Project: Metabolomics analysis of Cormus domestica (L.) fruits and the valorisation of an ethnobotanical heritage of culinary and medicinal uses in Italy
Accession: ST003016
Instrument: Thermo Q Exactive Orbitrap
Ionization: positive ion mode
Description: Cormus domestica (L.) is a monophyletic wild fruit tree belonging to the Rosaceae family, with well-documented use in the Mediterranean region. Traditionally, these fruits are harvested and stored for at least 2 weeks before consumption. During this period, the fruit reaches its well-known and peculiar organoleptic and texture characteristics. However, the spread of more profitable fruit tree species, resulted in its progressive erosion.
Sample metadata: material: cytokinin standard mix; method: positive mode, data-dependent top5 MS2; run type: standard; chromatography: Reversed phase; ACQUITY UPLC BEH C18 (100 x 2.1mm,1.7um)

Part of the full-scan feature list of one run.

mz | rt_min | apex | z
91.9798 | 10.78 | 2.5e5 | -
306.8946 | 10.78 | 2.1e5 | -
384.3106 | 10.80 | 1.2e6 | -
325.2112 | 10.80 | 1.1e6 | -
162.9916 | 10.80 | 9.6e5 | -
159.1167 | 10.80 | 7.3e5 | -
451.3390 | 10.80 | 4.0e5 | -
111.0803 | 10.80 | 2.8e5 | -
211.1298 | 10.80 | 2.4e5 | -
135.9997 | 10.82 | 2.8e5 | -
209.0003 | 10.82 | 2.0e5 | -
271.1514 | 10.83 | 2.6e5 | -
152.0083 | 10.83 | 2.3e5 | -
167.0676 | 10.83 | 2.3e5 | -
408.3082 | 10.85 | 1.3e6 | -
228.1956 | 10.85 | 8.2e5 | -
250.1776 | 10.85 | 6.7e5 | -
363.2867 | 10.85 | 4.0e5 | -
135.9925 | 10.85 | 2.5e5 | -
230.9661 | 10.85 | 2.3e5 | -
203.0607 | 10.85 | 2.2e5 | -
277.2136 | 10.85 | 2.2e5 | -
88.9524 | 10.86 | 2.8e5 | -
104.1069 | 10.86 | 2.7e5 | -
174.9824 | 10.86 | 2.2e5 | -
155.1053 | 10.86 | 2.2e5 | -
297.0493 | 10.86 | 1.9e5 | -
191.0314 | 10.87 | 3.6e5 | -
143.0358 | 10.87 | 2.5e5 | -
377.2117 | 10.89 | 1.2e6 | -
149.0059 | 10.89 | 6.4e5 | -
225.1456 | 10.89 | 2.5e5 | -
180.9091 | 10.89 | 2.4e5 | -
349.2712 | 10.90 | 8.0e5 | -
305.2450 | 10.90 | 7.8e5 | -
263.2367 | 10.90 | 3.3e5 | -
449.3594 | 10.90 | 2.9e5 | -
211.1299 | 10.90 | 2.6e5 | -
281.1359 | 10.90 | 2.5e5 | -
286.9589 | 10.90 | 2.4e5 | -
202.1799 | 10.90 | 2.3e5 | -
158.0963 | 10.90 | 2.3e5 | -
235.9098 | 10.90 | 2.2e5 | -
308.8684 | 10.90 | 2.1e5 | -
285.1671 | 10.91 | 3.0e5 | -
315.1778 | 10.91 | 2.9e5 | -
199.0575 | 10.91 | 2.4e5 | -
287.1324 | 10.91 | 2.3e5 | -
296.2195 | 10.91 | 2.2e5 | -
257.1356 | 10.91 | 2.0e5 | -
116.9900 | 10.93 | 4.3e5 | -
267.1201 | 10.93 | 2.9e5 | -
142.0837 | 10.93 | 2.7e5 | -
187.0937 | 10.93 | 2.5e5 | -
130.9638 | 10.93 | 2.3e5 | -
139.1116 | 10.93 | 2.2e5 | -
108.9260 | 10.93 | 2.0e5 | -
295.2629 | 10.94 | 3.0e5 | -
553.4585 | 10.94 | 1.9e5 | -
133.0397 | 10.94 | 1.8e5 | -
408.3469 | 10.95 | 1.3e6 | 1
186.1179 | 10.95 | 2.7e5 | -
183.1020 | 10.95 | 2.6e5 | -
132.1017 | 10.95 | 2.4e5 | -
113.0596 | 10.95 | 2.3e5 | -
215.0885 | 10.95 | 2.2e5 | -
436.3782 | 10.97 | 9.7e5 | -
570.3845 | 10.97 | 3.1e5 | -
249.0454 | 10.97 | 2.8e5 | -
279.1949 | 10.97 | 2.6e5 | -
158.0866 | 10.97 | 2.0e5 | -
520.5812 | 10.98 | 5.0e5 | -
107.0490 | 10.98 | 4.4e5 | -
116.9905 | 10.98 | 3.7e5 | -
186.0453 | 10.98 | 2.8e5 | -
304.9333 | 10.98 | 2.3e5 | -
441.2970 | 10.99 | 3.9e5 | -
408.9188 | 10.99 | 3.2e5 | -
170.9778 | 10.99 | 2.7e5 | -
295.1516 | 10.99 | 2.7e5 | -
185.0780 | 10.99 | 2.6e5 | -
94.0650 | 10.99 | 2.5e5 | -
149.0063 | 11.01 | 5.8e5 | -
82.9447 | 11.01 | 2.7e5 | -
130.9641 | 11.01 | 2.6e5 | -
153.0520 | 11.01 | 2.5e5 | -
124.9722 | 11.01 | 2.5e5 | -
85.0759 | 11.02 | 2.4e5 | -
144.1381 | 11.02 | 2.4e5 | -
352.8972 | 11.02 | 2.2e5 | -
478.3884 | 11.03 | 1.3e6 | -
138.9893 | 11.03 | 3.7e5 | -
127.0727 | 11.03 | 2.4e5 | -
479.2342 | 11.05 | 1.5e6 | -
71.0856 | 11.05 | 1.2e6 | -
93.0546 | 11.05 | 1.1e6 | -
273.2058 | 11.05 | 1.1e6 | -
175.0964 | 11.05 | 9.8e5 | -
117.1467 | 11.05 | 2.5e5 | -
167.1069 | 11.05 | 2.2e5 | -
